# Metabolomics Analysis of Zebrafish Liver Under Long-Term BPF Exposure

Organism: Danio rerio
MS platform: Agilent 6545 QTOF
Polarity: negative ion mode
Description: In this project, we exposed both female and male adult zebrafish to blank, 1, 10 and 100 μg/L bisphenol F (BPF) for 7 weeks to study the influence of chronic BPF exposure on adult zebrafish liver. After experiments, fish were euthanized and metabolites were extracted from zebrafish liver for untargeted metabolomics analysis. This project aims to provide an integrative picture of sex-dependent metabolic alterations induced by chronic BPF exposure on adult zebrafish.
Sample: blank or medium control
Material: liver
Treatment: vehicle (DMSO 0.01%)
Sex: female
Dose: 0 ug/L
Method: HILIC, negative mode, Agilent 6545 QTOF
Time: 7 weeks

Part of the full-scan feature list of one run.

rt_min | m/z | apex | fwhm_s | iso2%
7.45 | 851.2 | 5.2e2 | 6 | -
7.45 | 342.1 | 4.7e2 | 15 | -
7.49 | 272.9 | 3.9e2 | 44 | -
7.49 | 286.1 | 3.5e2 | 6 | -
7.50 | 581.0 | 6.2e2 | 8 | -
7.50 | 677.0 | 4.7e2 | 9 | -
7.50 | 271.0 | 4.0e2 | 4 | -
7.50 | 481.0 | 2.8e2 | 6 | -
7.52 | 505.1 | 3.8e2 | 14 | -
7.52 | 407.0 | 3.3e2 | 5 | -
7.54 | 474.8 | 3.0e2 | 4 | -
7.55 | 297.9 | 4.9e2 | 7 | -
7.57 | 375.9 | 4.3e2 | 10 | -
7.59 | 333.0 | 3.7e2 | 19 | -
7.59 | 81.0 | 3.2e2 | 5 | -
7.60 | 182.0 | 3.9e2 | 4 | -
7.62 | 389.0 | 4.4e2 | 11 | -
7.62 | 339.9 | 3.6e2 | 24 | -
7.62 | 116.9 | 3.5e2 | 9 | -
7.64 | 392.9 | 5.7e2 | 18 | -
7.64 | 71.0 | 4.8e2 | 16 | -
7.67 | 253.9 | 3.6e2 | 17 | -
7.69 | 89.0 | 5.3e2 | 10 | -
7.70 | 270.9 | 4.8e2 | 26 | -
7.70 | 176.9 | 2.9e2 | 8 | -
7.72 | 322.0 | 3.6e2 | 5 | -
7.74 | 116.9 | 4.7e2 | 32 | -
7.74 | 357.0 | 3.4e2 | 8 | -
7.74 | 81.0 | 2.9e2 | 5 | -
7.75 | 408.9 | 5.6e2 | 19 | -
7.80 | 314.0 | 3.2e2 | 5 | -
7.80 | 137.9 | 3.1e2 | 8 | -
7.84 | 89.0 | 3.6e2 | 8 | -
7.85 | 511.0 | 4.7e2 | 11 | -
7.87 | 445.0 | 6.6e2 | 6 | -
7.87 | 143.1 | 3.5e2 | 27 | -
7.87 | 157.1 | 2.8e2 | 9 | -
7.89 | 161.0 | 3.0e2 | 10 | -
7.94 | 310.9 | 6.0e2 | 10 | -
7.94 | 208.9 | 4.1e2 | 4 | -
7.95 | 292.9 | 5.2e2 | 9 | -
7.99 | 85.0 | 3.3e2 | 11 | -
8.07 | 143.1 | 3.1e2 | 18 | -
8.09 | 123.0 | 4.1e2 | 13 | -
8.12 | 121.0 | 2.7e2 | 6 | -
8.14 | 173.0 | 5.9e2 | 6 | -
8.19 | 744.1 | 6.5e2 | 7 | -
8.25 | 115.1 | 4.7e2 | 90 | -
8.30 | 260.9 | 5.2e2 | 9 | -
8.32 | 320.8 | 4.2e2 | 7 | -
8.35 | 282.9 | 3.0e2 | 8 | -
8.45 | 85.0 | 5.5e2 | 14 | -
8.52 | 228.9 | 3.6e2 | 6 | -
8.52 | 85.0 | 3.4e2 | 11 | -
8.64 | 305.1 | 5.5e2 | 7 | -
8.70 | 105.9 | 2.8e2 | 7 | -
8.72 | 143.1 | 3.1e2 | 42 | -
8.77 | 87.0 | 3.0e2 | 11 | -
8.84 | 145.1 | 4.5e2 | 7 | -
8.84 | 289.0 | 2.6e2 | 18 | -
8.85 | 272.9 | 3.7e2 | 44 | -
8.85 | 89.0 | 3.7e2 | 13 | -
8.87 | 336.9 | 2.9e2 | 7 | -
8.89 | 293.2 | 2.4e2 | 11 | -
8.95 | 258.9 | 3.8e2 | 151 | -
9.09 | 199.0 | 5.3e2 | 341 | -
9.14 | 210.9 | 3.2e2 | 24 | -
9.15 | 293.2 | 2.6e2 | 5 | -
9.17 | 89.0 | 4.5e2 | 31 | -
9.19 | 81.0 | 2.7e2 | 10 | -
9.24 | 115.1 | 5.0e2 | 26 | -
9.32 | 256.2 | 4.0e2 | 275 | -
9.32 | 293.2 | 3.2e2 | 13 | -
9.32 | 191.0 | 2.6e2 | 28 | -
9.32 | 101.1 | 2.4e2 | 6 | -
9.34 | 406.9 | 2.6e2 | 6 | -
9.40 | 336.9 | 5.2e2 | 158 | -
9.49 | 168.0 | 2.9e2 | 13 | -
9.61 | 286.9 | 3.4e2 | 23 | -
9.66 | 115.1 | 4.2e2 | 14 | -
9.69 | 444.0 | 4.5e2 | 13 | -
9.74 | 105.9 | 4.0e2 | 55 | -
9.74 | 143.1 | 3.3e2 | 37 | -
9.76 | 85.0 | 3.1e2 | 20 | -
9.77 | 414.9 | 3.0e2 | 13 | -
9.86 | 191.0 | 3.5e2 | 17 | -
9.87 | 294.9 | 3.3e2 | 75 | -
9.91 | 311.9 | 5.4e2 | 270 | -
9.91 | 474.8 | 3.2e2 | 17 | -
10.01 | 165.0 | 3.1e2 | 38 | -
10.09 | 156.9 | 4.3e2 | 151 | -
10.11 | 115.1 | 3.2e2 | 28 | -
10.16 | 312.9 | 3.9e2 | 209 | -
10.17 | 168.0 | 3.5e2 | 28 | -
10.19 | 474.8 | 3.2e2 | 13 | -
10.27 | 191.0 | 3.3e2 | 41 | -
10.27 | 467.1 | 2.7e2 | 8 | -
10.27 | 116.9 | 2.7e2 | 13 | -
10.41 | 293.9 | 4.3e2 | 258 | -
10.42 | 115.1 | 3.8e2 | 31 | -
10.51 | 165.0 | 2.7e2 | 9 | -
10.67 | 286.9 | 3.7e2 | 77 | -
10.92 | 191.0 | 2.7e2 | 5 | -
11.02 | 143.1 | 2.9e2 | 9 | -
11.14 | 474.8 | 3.0e2 | 9 | -
11.17 | 115.1 | 3.4e2 | 43 | -
11.17 | 467.1 | 2.7e2 | 15 | -
11.21 | 191.0 | 3.5e2 | 39 | -
11.29 | 258.9 | 3.6e2 | 75 | -
11.49 | 250.0 | 3.3e2 | 23 | -
11.56 | 143.1 | 2.5e2 | 13 | -
11.64 | 210.9 | 4.4e2 | 297 | -
11.74 | 156.9 | 4.0e2 | 162 | -
11.77 | 79.0 | 2.5e2 | 11 | -
11.79 | 467.1 | 2.4e2 | 7 | -
11.82 | 143.1 | 2.7e2 | 8 | -
11.84 | 256.2 | 3.2e2 | 12 | -
11.87 | 250.0 | 3.5e2 | 39 | -
11.91 | 133.0 | 2.4e2 | 5 | -
11.92 | 115.1 | 3.3e2 | 14 | -
11.96 | 336.9 | 3.3e2 | 9 | -
12.06 | 105.9 | 3.9e2 | 224 | -
12.11 | 155.9 | 4.8e2 | 329 | -
12.14 | 136.9 | 2.6e2 | 7 | -
12.16 | 143.1 | 2.9e2 | 8 | -
12.17 | 234.9 | 6.0e2 | 324 | -
12.29 | 286.9 | 4.8e2 | 178 | -
12.51 | 294.9 | 3.6e2 | 11 | -
12.51 | 256.2 | 3.3e2 | 32 | -
12.52 | 467.1 | 3.0e2 | 47 | -
12.83 | 312.9 | 3.5e2 | 63 | -
12.94 | 294.9 | 2.7e2 | 10 | -
12.98 | 137.9 | 3.4e2 | 14 | -
12.99 | 115.1 | 3.0e2 | 12 | -
13.06 | 336.9 | 2.8e2 | 9 | -
13.16 | 256.2 | 3.5e2 | 21 | -
13.18 | 194.9 | 2.9e2 | 30 | -
13.31 | 115.1 | 2.9e2 | 8 | -
13.36 | 336.9 | 3.0e2 | 17 | -
13.41 | 258.9 | 3.5e2 | 83 | -
13.53 | 115.1 | 2.9e2 | 32 | -
13.54 | 406.9 | 2.7e2 | 31 | -
13.71 | 293.9 | 2.9e2 | 12 | -
13.91 | 312.9 | 2.4e2 | 10 | -
13.94 | 157.0 | 3.6e2 | 40 | -
14.08 | 406.9 | 3.1e2 | 13 | -
14.08 | 105.9 | 2.5e2 | 11 | -
14.26 | 256.2 | 2.9e2 | 5 | -
14.41 | 406.9 | 3.2e2 | 25 | -
14.46 | 105.9 | 2.6e2 | 7 | -
14.48 | 256.2 | 3.2e2 | 8 | -
14.68 | 256.2 | 4.0e2 | 22 | -
14.91 | 105.9 | 3.5e2 | 42 | -
14.91 | 157.0 | 3.3e2 | 39 | -
15.01 | 406.9 | 3.3e2 | 36 | -
15.13 | 234.9 | 3.1e2 | 18 | -
15.34 | 115.1 | 2.9e2 | 19 | -
15.56 | 199.0 | 3.3e2 | 24 | -
15.59 | 157.0 | 3.3e2 | 31 | -
15.78 | 105.9 | 3.7e2 | 13 | -
15.94 | 311.9 | 3.3e2 | 8 | -
15.96 | 467.1 | 4.2e2 | 6 | -
15.98 | 210.9 | 3.6e2 | 12 | -
16.00 | 234.9 | 4.5e2 | 26 | -
16.01 | 325.1 | 6.0e2 | 9 | -
16.01 | 105.9 | 3.9e2 | 6 | -
16.11 | 415.0 | 2.5e2 | 7 | -
16.25 | 491.0 | 2.5e2 | 15 | -
16.28 | 85.0 | 2.5e2 | 10 | -
16.35 | 196.0 | 3.0e2 | 19 | -
16.45 | 491.0 | 2.7e2 | 15 | -
16.53 | 958.0 | 3.3e2 | 29 | -
16.58 | 246.0 | 2.3e2 | 7 | -
16.63 | 445.0 | 3.4e2 | 41 | -
17.00 | 85.0 | 2.6e2 | 6 | -
17.13 | 281.0 | 2.7e2 | 12 | -
17.18 | 85.0 | 3.5e2 | 12 | -
17.20 | 491.0 | 3.4e2 | 21 | -
17.23 | 196.0 | 3.3e2 | 36 | -
17.31 | 325.0 | 2.7e2 | 25 | -
17.53 | 281.0 | 3.2e2 | 17 | -
17.55 | 85.0 | 2.6e2 | 8 | -
17.80 | 85.0 | 3.2e2 | 11 | -
18.11 | 85.0 | 2.7e2 | 10 | -
18.16 | 95.0 | 2.5e2 | 6 | -
18.30 | 325.0 | 3.4e2 | 12 | -
18.31 | 265.0 | 3.0e2 | 11 | -
18.53 | 246.0 | 2.6e2 | 8 | -
18.56 | 196.0 | 3.5e2 | 12 | -
18.56 | 281.0 | 2.5e2 | 11 | -
18.58 | 491.0 | 2.5e2 | 22 | -
18.65 | 445.0 | 3.7e2 | 200 | -
18.68 | 265.0 | 2.6e2 | 8 | -
18.68 | 325.0 | 2.6e2 | 8 | -
18.85 | 196.0 | 2.8e2 | 5 | -
18.88 | 85.0 | 3.6e2 | 28 | -
18.88 | 281.0 | 2.7e2 | 7 | -
18.95 | 196.0 | 2.9e2 | 13 | -
19.10 | 491.0 | 2.9e2 | 23 | -
19.43 | 249.0 | 3.5e2 | 94 | -
19.47 | 85.0 | 2.4e2 | 8 | -
19.70 | 325.0 | 2.6e2 | 10 | -
19.80 | 85.0 | 3.3e2 | 11 | -
19.82 | 246.0 | 2.6e2 | 10 | -
19.87 | 95.0 | 2.9e2 | 11 | -
19.93 | 85.0 | 2.6e2 | 25 | -
19.98 | 491.0 | 2.9e2 | 15 | -
20.13 | 281.0 | 3.0e2 | 7 | -
20.15 | 491.0 | 2.6e2 | 11 | -
20.28 | 95.0 | 3.1e2 | 7 | -
20.45 | 196.0 | 3.4e2 | 16 | -
20.50 | 265.0 | 3.0e2 | 11 | -
20.53 | 249.0 | 3.6e2 | 50 | -
20.55 | 491.0 | 2.9e2 | 12 | -
20.57 | 85.0 | 2.9e2 | 10 | -
20.83 | 265.0 | 3.1e2 | 10 | -
20.95 | 85.0 | 3.0e2 | 12 | -
21.28 | 491.0 | 3.3e2 | 5 | -
21.28 | 325.0 | 2.6e2 | 25 | -
21.35 | 196.0 | 3.3e2 | 29 | -
21.38 | 183.0 | 2.8e2 | 9 | -
21.68 | 103.0 | 3.1e2 | 19 | -
21.77 | 85.0 | 2.5e2 | 7 | -
21.80 | 491.0 | 3.3e2 | 7 | -
21.85 | 265.0 | 3.2e2 | 9 | -
22.18 | 95.0 | 2.6e2 | 6 | -
22.22 | 491.0 | 3.2e2 | 21 | -
22.27 | 281.0 | 3.0e2 | 30 | -
22.32 | 196.0 | 3.5e2 | 52 | -
22.47 | 95.0 | 3.3e2 | 16 | -
22.64 | 281.0 | 2.6e2 | 5 | -
22.69 | 103.0 | 2.8e2 | 33 | -
22.79 | 491.0 | 3.1e2 | 10 | -
22.80 | 957.0 | 2.4e2 | 16 | -
23.12 | 325.0 | 2.5e2 | 10 | -
23.30 | 265.0 | 2.5e2 | 11 | -
23.35 | 281.0 | 3.0e2 | 11 | -
23.69 | 325.0 | 2.5e2 | 6 | -
23.74 | 491.0 | 3.0e2 | 12 | -
